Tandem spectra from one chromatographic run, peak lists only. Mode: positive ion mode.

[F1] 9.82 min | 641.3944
117.0840:61.6;313.1779:40.7;381.7137:39.7;410.2266:42.9;439.2451:100.0;447.2627:53.8;467.2772:49.9;468.2726:52.4;619.6992:69.2;639.3629:44.2

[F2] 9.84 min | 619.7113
233.1606:2.1;389.2263:2.6;405.2204:2.2;409.2435:2.1;424.2449:2.1;447.2625:4.2;453.2629:3.3;505.3011:3.3;563.3380:2.5;619.7095:100.0

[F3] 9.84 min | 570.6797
117.0819:1.7;184.8774:1.8;284.2777:1.9;313.1795:2.3;389.2241:3.7;409.2377:1.7;447.2629:3.3;505.3111:2.7;563.3365:3.4;570.6790:100.0

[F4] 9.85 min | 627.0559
117.0830:54.2;388.2195:57.9;389.2261:93.7;405.2219:87.6;409.2377:74.7;417.2349:89.5;446.2568:82.1;463.2569:48.6;475.2736:100.0;505.2981:51.6

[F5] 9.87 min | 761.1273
87.0388:1.8;117.0830:2.0;439.2590:1.8;667.3837:1.8;712.0947:4.6;712.4323:5.9;712.7628:3.6;713.4208:2.2;758.7708:1.9;761.1265:100.0

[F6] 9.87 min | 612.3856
361.1976:96.3;389.2274:100.0;395.2285:72.1;409.2440:62.1;419.2378:74.8;424.2470:70.3;447.2681:74.8;453.2629:76.5;482.2845:62.6;609.6113:76.3

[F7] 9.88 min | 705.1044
175.1219:52.5;389.2237:65.6;407.2018:51.1;447.2566:76.9;505.2970:57.7;563.3344:58.9;621.3784:51.1;682.7471:100.0;683.0803:83.1;683.4182:59.2

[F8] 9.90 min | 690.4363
117.0841:81.0;367.2016:71.1;380.2273:69.9;409.2447:80.5;425.2398:100.0;447.2701:79.9;454.2620:87.4;483.2756:78.6;668.0803:93.1;668.4149:95.2

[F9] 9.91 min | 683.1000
115.0716:1.0;117.0869:1.1;389.2377:1.2;446.2623:0.9;447.2770:2.1;461.2762:1.2;505.3148:1.9;563.3555:1.1;679.4346:1.2;683.1008:100.0

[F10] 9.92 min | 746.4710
117.0865:1.7;133.0813:2.0;345.1979:1.5;389.2307:1.6;410.2439:1.4;697.4432:1.5;697.7717:2.7;698.1078:2.0;744.4404:1.6;746.4703:100.0

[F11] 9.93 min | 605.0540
115.0711:1.5;117.0878:2.4;313.1848:1.5;351.2117:1.6;389.2368:1.8;433.2619:1.5;447.2753:2.9;505.3177:2.2;563.3522:2.8;605.0531:100.0

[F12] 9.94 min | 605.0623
117.0883:1.5;331.2052:1.4;375.2249:1.7;433.2644:1.9;447.2826:1.8;505.3248:2.0;545.3499:1.5;563.3702:2.3;603.3992:1.6;605.0615:100.0

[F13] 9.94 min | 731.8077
117.0886:1.6;391.2239:1.4;395.2420:2.6;461.2858:2.2;651.4144:1.7;682.7828:1.5;683.1083:2.5;683.4459:1.4;683.7752:2.1;731.8075:100.0

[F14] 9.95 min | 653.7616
115.0734:1.5;117.0884:3.2;157.1181:2.3;175.1301:1.5;388.2341:1.4;389.2446:2.8;447.2859:1.8;505.3293:1.8;621.4055:1.8;653.7593:100.0

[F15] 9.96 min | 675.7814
319.1638:62.1;374.2195:51.7;380.2369:47.3;389.2440:61.4;403.2408:43.0;432.2577:62.8;447.2837:54.6;490.3014:61.0;653.4248:100.0;653.7615:78.5

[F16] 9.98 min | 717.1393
117.0890:1.8;395.2425:1.7;431.2668:1.7;504.3218:2.0;668.4398:2.1;668.7726:2.9;669.1053:2.2;709.4637:2.0;714.1154:1.8;717.1384:100.0

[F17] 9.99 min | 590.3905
117.0898:3.3;389.2439:3.7;409.7579:1.4;429.2721:1.4;438.2730:1.4;447.2888:3.1;505.3281:4.1;563.3669:2.1;564.3722:1.6;590.3896:100.0

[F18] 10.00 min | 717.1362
115.0737:1.8;117.0882:1.8;175.1317:1.4;391.2275:1.2;565.3504:1.2;668.4297:1.8;668.7697:1.5;669.1014:1.4;709.4573:1.5;717.1351:100.0

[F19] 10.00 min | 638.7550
108.0844:3.4;117.0903:2.1;175.1331:1.9;389.2460:2.8;447.2880:4.2;453.2852:3.0;505.3247:3.8;563.3693:2.0;621.4082:2.0;638.7523:100.0

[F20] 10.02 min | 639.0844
117.0879:1.9;175.1302:1.3;389.2420:2.8;395.2408:1.3;419.2520:1.6;447.2839:1.6;505.3232:2.0;563.3615:1.2;621.4023:1.5;639.0834:100.0

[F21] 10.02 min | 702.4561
117.0874:2.0;361.2104:1.7;405.2373:1.6;424.2722:1.4;463.2762:1.4;653.4250:1.4;654.0927:2.5;698.9576:1.7;699.4474:1.3;702.4554:100.0

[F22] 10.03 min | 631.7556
117.0884:60.3;380.2368:85.0;395.2416:79.2;409.2562:69.9;419.2523:100.0;424.2657:63.6;424.7650:92.2;447.2816:83.8;453.2816:86.2;496.3131:58.6

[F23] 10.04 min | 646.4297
351.2185:43.2;359.2095:59.7;371.2332:43.6;388.2313:55.7;389.2422:61.8;405.2386:51.8;409.2572:62.7;447.2800:68.6;475.2910:100.0;496.3237:43.9

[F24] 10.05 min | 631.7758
117.0905:81.5;361.2230:91.7;366.2331:82.4;389.2560:74.7;395.2567:100.0;438.2910:80.9;447.2967:93.3;453.2994:70.5;453.7974:90.9;563.3840:72.2

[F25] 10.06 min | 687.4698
108.0872:3.5;115.0767:2.0;175.1339:2.6;389.2552:2.3;447.2955:3.1;521.3371:2.5;638.7657:2.7;639.1067:5.8;639.4442:3.0;687.4698:100.0

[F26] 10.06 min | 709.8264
117.0924:80.9;363.2057:53.0;389.2549:82.5;396.2447:55.7;425.2652:65.3;447.2977:69.0;454.2863:96.6;512.3303:100.0;653.7791:60.2;687.4699:89.8

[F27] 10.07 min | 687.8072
115.0767:1.3;175.1377:1.2;381.2372:1.2;389.2547:1.4;447.3019:1.5;497.3276:1.3;505.3406:1.2;540.3659:1.2;563.3853:1.5;687.8068:100.0

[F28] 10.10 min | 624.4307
117.0922:2.0;375.2392:1.5;389.2551:2.0;402.2636:1.4;431.2873:1.5;447.2987:1.8;489.3277:1.4;607.4092:1.7;622.0372:8.0;624.4299:100.0

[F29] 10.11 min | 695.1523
117.0929:70.3;151.0859:51.0;374.2341:100.0;377.2209:74.6;403.2530:70.8;409.2718:69.3;432.2739:66.1;438.2899:77.1;519.3378:72.1;673.4598:62.2

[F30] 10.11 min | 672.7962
117.0939:1.8;175.1362:2.2;233.1793:2.5;389.2574:2.4;402.2646:1.9;447.2988:2.3;491.3284:2.1;579.3761:1.9;624.7704:2.5;672.7939:100.0

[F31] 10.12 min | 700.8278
117.0911:50.1;377.2195:49.0;432.2771:59.8;447.3015:70.5;563.3806:44.6;621.4277:51.9;697.1349:94.5;697.4719:100.0;697.8036:87.1;698.1398:50.2

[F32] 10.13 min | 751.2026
359.2443:1.2;395.2684:1.3;410.2757:1.8;461.3131:1.5;468.3195:1.3;697.4868:1.4;702.1647:3.0;702.8325:2.4;703.1725:1.5;751.2029:100.0

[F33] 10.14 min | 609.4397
175.1409:2.1;331.2261:2.3;380.2658:2.1;389.2673:5.0;438.3076:2.4;447.3155:3.9;505.3578:3.0;506.3595:2.0;563.4020:3.4;609.4389:100.0

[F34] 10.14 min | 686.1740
380.2626:77.0;389.2707:56.1;409.2834:56.9;447.3138:100.0;468.3194:59.0;497.3431:66.6;505.3544:78.4;679.4879:77.4;682.4758:83.3;682.8199:86.7

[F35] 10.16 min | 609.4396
117.0957:1.5;313.2115:2.0;331.2279:2.1;389.2684:2.5;409.2784:1.8;438.3083:1.8;447.3130:4.1;505.3576:3.3;564.4072:1.5;609.4399:100.0

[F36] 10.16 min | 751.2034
380.2669:1.1;381.2517:1.1;389.2668:1.1;447.3061:1.7;453.3138:1.2;460.3162:1.1;702.1650:1.1;702.8358:1.6;737.5298:1.1;751.2048:100.0

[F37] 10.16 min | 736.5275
99.0847:1.6;177.1190:1.6;475.8255:1.5;482.3340:1.5;673.1472:1.5;687.4917:2.5;687.8320:4.2;688.1569:2.8;695.4795:2.4;736.5273:100.0

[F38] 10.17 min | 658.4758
108.0905:2.0;115.0786:2.2;175.1404:1.8;389.2695:2.5;447.3112:3.2;463.3139:1.8;482.3381:2.5;563.4018:1.8;593.4121:1.8;658.4749:100.0

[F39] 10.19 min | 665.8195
313.2093:66.6;388.2576:77.1;389.2681:79.2;405.2618:100.0;409.2858:91.2;417.2797:73.2;438.3070:69.5;446.3029:69.3;447.3093:97.1;475.3259:65.9

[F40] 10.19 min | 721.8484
117.0957:1.8;361.2359:1.6;446.3032:1.8;504.3510:1.7;535.3608:1.4;672.8146:2.4;673.1429:3.9;673.4785:3.1;686.2202:2.0;721.8464:100.0

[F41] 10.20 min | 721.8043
87.0415:1.5;117.0901:1.5;417.2560:1.6;461.2807:1.6;475.2977:1.4;672.7716:2.4;673.1039:2.4;673.4359:2.4;673.7828:1.4;721.8044:100.0

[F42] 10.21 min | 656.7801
175.1290:70.7;389.2439:82.4;419.2516:71.6;447.2830:100.0;482.3037:57.0;505.3276:57.2;609.4016:70.9;609.7349:62.2;621.4035:67.0;651.4175:71.5

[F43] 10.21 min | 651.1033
313.1917:54.4;337.2024:53.2;366.2235:52.7;395.2466:69.6;419.2519:53.7;424.2608:100.0;438.2804:62.5;447.2874:56.3;453.2836:59.5;482.3065:52.5

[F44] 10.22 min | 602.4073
117.0882:49.5;313.1927:55.3;331.2028:44.7;380.2379:68.8;389.2444:100.0;409.2571:75.2;438.2785:72.5;447.2844:81.2;467.3003:65.0;505.3236:61.8

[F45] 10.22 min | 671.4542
389.2419:77.0;409.2578:70.2;417.2531:88.5;447.2860:100.0;463.2803:66.9;563.3665:82.9;621.4041:64.5;668.0973:76.4;668.4331:91.1;668.7599:81.8

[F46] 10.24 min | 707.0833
117.0809:2.3;447.2597:1.9;453.2509:1.6;549.3037:1.6;563.3331:1.9;658.0487:3.4;658.3893:3.2;658.7235:4.1;659.0532:2.0;707.0837:100.0

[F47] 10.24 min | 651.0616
117.0810:75.2;366.1984:65.7;389.2193:76.8;395.2170:79.5;409.2292:88.7;419.2249:96.5;424.2338:100.0;438.2487:59.9;447.2581:71.0;453.2562:59.0

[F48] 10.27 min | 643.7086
117.0780:1.2;389.2117:1.8;431.2340:1.2;433.2371:1.7;447.2482:1.9;505.2859:1.2;563.3226:1.4;621.3625:1.7;642.1074:1.2;643.7077:100.0

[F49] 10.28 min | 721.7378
389.2090:1.4;403.2056:1.2;409.2174:1.2;432.2225:1.7;438.2384:1.3;447.2420:1.6;461.2390:1.2;490.2549:1.3;519.2707:1.5;721.7379:100.0

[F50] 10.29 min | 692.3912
117.0764:2.9;347.1642:1.6;405.2022:1.8;505.2740:1.6;563.3060:1.7;621.3434:1.6;643.6944:2.1;644.0256:2.0;644.3646:3.1;692.3900:100.0

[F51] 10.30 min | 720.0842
117.0766:41.5;432.2184:46.4;438.2402:43.0;461.2362:42.7;490.2540:49.5;621.3471:41.1;667.3445:48.2;716.3907:100.0;716.7278:66.9;717.0650:77.2

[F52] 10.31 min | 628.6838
117.0779:2.3;331.1719:1.6;389.2058:1.9;438.2379:1.8;447.2379:2.8;467.2510:1.7;505.2739:2.5;563.3078:1.9;621.3457:1.8;628.6836:100.0

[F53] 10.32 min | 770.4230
345.1642:2.3;692.3787:2.0;721.3873:5.6;721.7307:7.2;722.0637:4.2;722.3999:3.0;722.7406:3.2;723.0719:1.9;767.4250:2.2;770.4238:100.0

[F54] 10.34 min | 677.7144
108.0741:3.2;117.0763:2.7;175.1128:2.7;409.2200:3.2;505.2733:2.7;675.1136:2.9;675.3619:3.2;675.6173:2.9;675.8624:2.6;677.7125:100.0

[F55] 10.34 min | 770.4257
177.0931:1.8;425.2115:1.7;431.2264:1.7;577.2997:2.1;692.0523:1.8;693.0492:2.0;721.3953:2.3;721.7333:6.4;722.0691:3.0;770.4272:100.0

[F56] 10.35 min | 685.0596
359.1846:70.5;388.1954:89.8;389.2053:70.4;405.1999:75.5;409.2193:77.1;417.2130:81.7;438.2346:100.0;446.2336:99.3;533.2860:79.7;628.6871:75.9

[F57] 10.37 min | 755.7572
177.0909:1.6;446.7421:1.5;483.2515:1.7;526.2855:1.6;701.7179:1.8;706.7256:2.9;707.0669:3.0;707.3963:3.2;707.7260:2.3;755.7570:100.0

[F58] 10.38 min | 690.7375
389.2105:70.7;417.2157:88.2;446.2335:79.8;447.2418:100.0;467.2523:64.1;475.2535:65.5;505.2764:64.6;563.3110:81.5;621.3483:64.7;679.3826:72.4

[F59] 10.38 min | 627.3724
313.1588:61.6;380.2057:76.9;389.2086:96.4;409.2225:73.8;447.2431:100.0;467.2553:55.5;496.2723:46.4;505.2794:86.4;563.3124:62.2;621.3476:70.8

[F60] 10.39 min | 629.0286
186.1035:1.2;389.2084:2.2;409.2221:1.2;438.2424:1.1;447.2469:2.4;467.2613:1.2;505.2803:1.5;563.3172:2.3;621.3545:1.6;629.0286:100.0

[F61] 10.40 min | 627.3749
351.1889:42.6;380.2034:44.3;389.2097:76.0;409.2232:88.6;438.2393:58.1;447.2458:100.0;467.7614:48.9;505.2843:62.9;563.3148:51.3;621.3514:53.7

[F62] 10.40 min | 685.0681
117.0784:70.4;388.2030:83.7;409.2229:65.3;417.2167:100.0;446.2365:83.8;447.2447:72.8;467.2660:65.5;628.6927:70.6;629.0258:72.8;663.0455:74.5

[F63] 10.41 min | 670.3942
175.1141:61.2;361.1815:62.8;380.2076:91.5;395.2120:69.0;409.2227:72.9;419.2175:79.7;424.2285:56.7;447.2451:100.0;453.2446:77.5;482.2620:69.0

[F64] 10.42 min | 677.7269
380.2065:0.9;389.2113:1.1;409.2281:0.9;419.2235:1.1;424.2307:1.0;447.2459:1.6;453.2482:1.3;505.2864:1.1;621.3539:1.3;677.7267:100.0

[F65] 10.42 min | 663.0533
117.0774:2.7;389.2110:2.3;402.2141:2.7;431.2376:2.2;447.2499:2.6;448.2524:1.8;505.2815:2.6;547.3081:1.6;563.3204:1.8;663.0512:100.0

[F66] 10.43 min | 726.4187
395.2073:2.2;447.2579:1.8;497.2659:1.9;511.2869:1.7;677.3931:4.7;677.7277:7.4;678.0593:4.4;678.3937:3.7;707.0720:3.1;726.4205:100.0

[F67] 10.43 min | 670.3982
389.2136:55.3;395.2135:65.6;419.2200:63.9;424.2295:54.6;447.2527:54.2;453.2471:100.0;467.2612:58.6;477.2573:57.3;482.2688:84.6;505.2852:63.2

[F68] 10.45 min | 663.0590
380.2169:1.4;380.7160:1.4;389.2166:2.3;431.2387:1.6;433.2396:1.8;447.2548:2.1;460.2564:1.4;505.2922:1.4;563.3258:1.5;663.0601:100.0

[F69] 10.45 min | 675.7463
389.2161:86.6;395.2148:81.5;419.2245:99.6;424.2384:64.0;447.2536:68.5;482.2766:100.0;505.2909:69.4;563.3269:72.3;628.7015:92.6;651.3766:80.6

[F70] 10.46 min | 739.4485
117.0808:63.4;389.2166:66.8;447.2545:58.0;461.2482:64.0;467.2663:48.8;663.3908:59.1;692.4009:69.3;735.7578:83.6;736.0932:92.7;736.4232:100.0

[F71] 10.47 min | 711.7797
175.1251:2.2;417.2436:2.2;446.2579:2.3;662.7515:2.1;663.0811:6.0;663.4173:4.8;663.7495:2.9;679.1561:2.0;709.0907:2.5;711.7795:100.0

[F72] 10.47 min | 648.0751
175.1245:3.7;233.1618:4.8;389.2303:4.7;409.2479:5.8;438.2650:3.8;447.2719:4.7;563.3525:3.1;621.3879:4.6;628.7287:3.5;648.0741:100.0

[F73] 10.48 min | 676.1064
371.2224:61.5;389.2321:90.9;395.2378:59.3;424.2483:82.4;438.2658:100.0;447.2696:71.1;453.2679:85.2;460.2830:65.7;505.3068:89.3;628.7234:58.5

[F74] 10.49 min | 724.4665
117.0859:51.8;410.2401:70.0;447.2717:51.8;563.3500:52.3;677.4244:71.6;677.7594:100.0;678.0955:71.4;678.4171:53.5;721.1102:55.9;721.7774:84.6

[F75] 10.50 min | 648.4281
313.1917:1.8;389.2425:2.4;438.2782:2.3;447.2817:2.1;467.2993:2.2;496.3204:1.5;505.3257:1.5;563.3647:2.0;621.4005:2.0;648.4282:100.0

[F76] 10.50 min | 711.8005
117.0875:1.1;388.2336:1.1;389.2427:1.5;409.2602:1.0;505.3249:1.1;662.7625:1.1;663.0966:1.5;663.4348:2.5;663.7763:1.1;711.8005:100.0

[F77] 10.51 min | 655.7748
117.0875:89.9;175.1290:59.0;373.2298:75.6;380.2402:69.6;389.2456:71.2;402.2524:72.6;409.2586:60.4;431.2719:100.0;489.3091:76.0;505.3225:60.4

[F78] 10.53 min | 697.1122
175.1270:2.3;347.1868:2.5;361.2085:3.0;409.2477:3.7;648.0839:3.7;648.4168:7.1;648.7510:4.5;649.0871:2.8;677.4277:2.6;697.1122:100.0

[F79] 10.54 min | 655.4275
402.2461:100.0;409.2489:93.1;431.2632:64.1;438.2697:97.7;460.2836:79.0;467.2887:83.5;467.7901:61.8;489.3003:68.9;491.2976:83.5;653.3983:58.3

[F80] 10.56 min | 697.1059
115.0716:1.6;117.0845:1.6;380.2227:1.6;395.2336:1.5;438.2671:2.5;621.3903:2.2;648.4089:2.4;648.7427:2.3;649.0809:2.3;697.1066:100.0

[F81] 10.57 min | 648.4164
380.2326:1.2;389.2365:1.4;438.2718:1.2;447.2752:1.3;505.3130:1.4;563.3555:1.4;621.3927:1.2;645.6482:1.5;645.8976:1.8;648.4170:100.0

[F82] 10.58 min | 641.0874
186.1146:51.5;380.2295:84.6;389.2356:95.5;409.2510:80.4;409.7529:43.5;438.2698:77.7;447.2755:100.0;467.2888:55.0;496.3062:46.5;505.3135:48.4

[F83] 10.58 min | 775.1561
350.1988:2.0;374.7160:2.2;697.1138:2.6;697.4548:3.6;711.7819:3.4;726.1250:2.8;726.4570:6.7;726.7957:4.6;727.1260:2.4;775.1571:100.0

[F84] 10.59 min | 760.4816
468.2753:2.5;504.8102:2.5;648.0837:3.0;696.7783:3.0;697.1170:5.4;711.4557:4.4;711.7853:8.0;712.1179:13.4;712.4647:3.5;760.4833:100.0

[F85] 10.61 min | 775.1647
117.0874:1.9;342.2164:1.7;367.2080:2.1;467.3026:1.7;505.3333:2.0;648.4174:2.7;711.4579:2.4;726.1273:2.1;726.7938:1.9;775.1651:100.0

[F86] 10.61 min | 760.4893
433.2565:2.1;453.2790:1.8;519.3160:1.8;548.3321:1.8;697.1239:2.1;711.4617:4.1;711.7919:6.2;712.1246:5.7;712.4577:2.7;760.4911:100.0

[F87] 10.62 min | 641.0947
117.0867:57.9;175.1266:41.0;351.2156:60.9;380.2330:58.4;389.2376:97.9;409.2572:71.6;438.2740:100.0;447.2778:64.7;467.2938:76.9;496.3143:55.0

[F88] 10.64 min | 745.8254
475.2956:2.4;584.3790:2.0;696.7952:8.0;697.1262:7.6;697.4565:6.4;697.7925:3.4;698.1320:3.2;709.4576:1.9;726.1428:1.9;745.8246:100.0

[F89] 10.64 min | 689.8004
361.2123:83.3;380.2408:49.3;409.2616:69.6;419.2533:45.7;424.2627:79.1;453.2834:76.6;482.3059:69.0;525.3429:43.7;648.0940:100.0;648.4257:78.7

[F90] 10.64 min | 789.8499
505.3233:6.4;592.3658:5.8;696.7929:6.9;697.1280:9.9;731.1544:7.4;745.4867:18.8;745.8218:21.3;746.1648:19.9;746.4824:8.1;789.8501:100.0

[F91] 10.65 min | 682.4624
375.2346:1.0;380.2440:1.4;409.2642:1.9;433.2747:2.1;447.2948:1.4;489.3185:1.3;505.3343:1.7;621.4129:1.6;679.4612:1.7;682.4629:100.0

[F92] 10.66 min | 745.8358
395.2491:1.7;439.2778:1.8;526.8492:1.3;555.3619:1.4;679.4539:1.4;696.8057:4.2;697.1389:4.5;697.4706:5.2;697.8088:3.0;745.8362:100.0

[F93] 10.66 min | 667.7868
313.2006:3.2;389.2489:3.7;438.2832:4.5;447.2974:3.3;467.3058:4.9;621.4144:4.0;648.1024:6.8;648.4387:6.8;648.7659:3.9;667.7867:100.0

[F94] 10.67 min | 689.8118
409.2669:100.0;424.2692:82.7;447.2872:81.8;453.2916:72.2;467.3115:77.4;482.3091:84.0;648.4373:93.9;667.4540:99.6;667.7863:70.5;668.1254:82.3

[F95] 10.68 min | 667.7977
371.2487:2.1;409.2722:2.6;438.2924:2.5;447.2954:2.3;467.8143:2.6;505.3427:2.6;563.3839:2.4;648.1115:2.5;648.4524:3.2;667.7986:100.0

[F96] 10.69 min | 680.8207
117.0916:66.7;402.2650:48.4;409.2709:47.6;431.2862:59.2;447.3003:100.0;460.3045:68.4;489.3265:57.7;491.3281:53.9;505.3384:62.0;563.3840:56.2

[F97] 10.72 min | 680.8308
389.2625:66.2;402.2694:73.7;409.2784:61.9;433.2892:66.4;438.3005:65.9;447.3032:68.8;467.3241:100.0;505.3491:61.7;563.3920:79.5;665.4626:66.6

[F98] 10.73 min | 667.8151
380.2616:1.6;409.2794:2.3;409.7840:1.3;447.3116:1.9;467.3271:1.5;496.3496:1.3;505.3546:1.5;525.3727:1.4;563.3958:1.4;667.8152:100.0

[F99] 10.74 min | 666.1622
380.2603:79.5;389.2657:78.8;409.2866:100.0;438.3043:93.3;447.3091:94.0;496.3493:75.2;505.3522:89.9;525.3751:80.4;563.3986:84.9;621.4427:85.6

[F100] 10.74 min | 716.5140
389.2682:2.2;409.2770:2.5;444.3037:2.0;482.3288:2.9;667.4785:4.9;667.8139:11.2;668.1448:8.6;668.4821:5.9;681.9752:2.5;716.5148:100.0

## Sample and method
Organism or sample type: Mus musculus
Mass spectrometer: maXis
Treatment: drinking water only (control)
Time: d2 before treamtent
Treatment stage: Pre-treatment
Material: feces
Method: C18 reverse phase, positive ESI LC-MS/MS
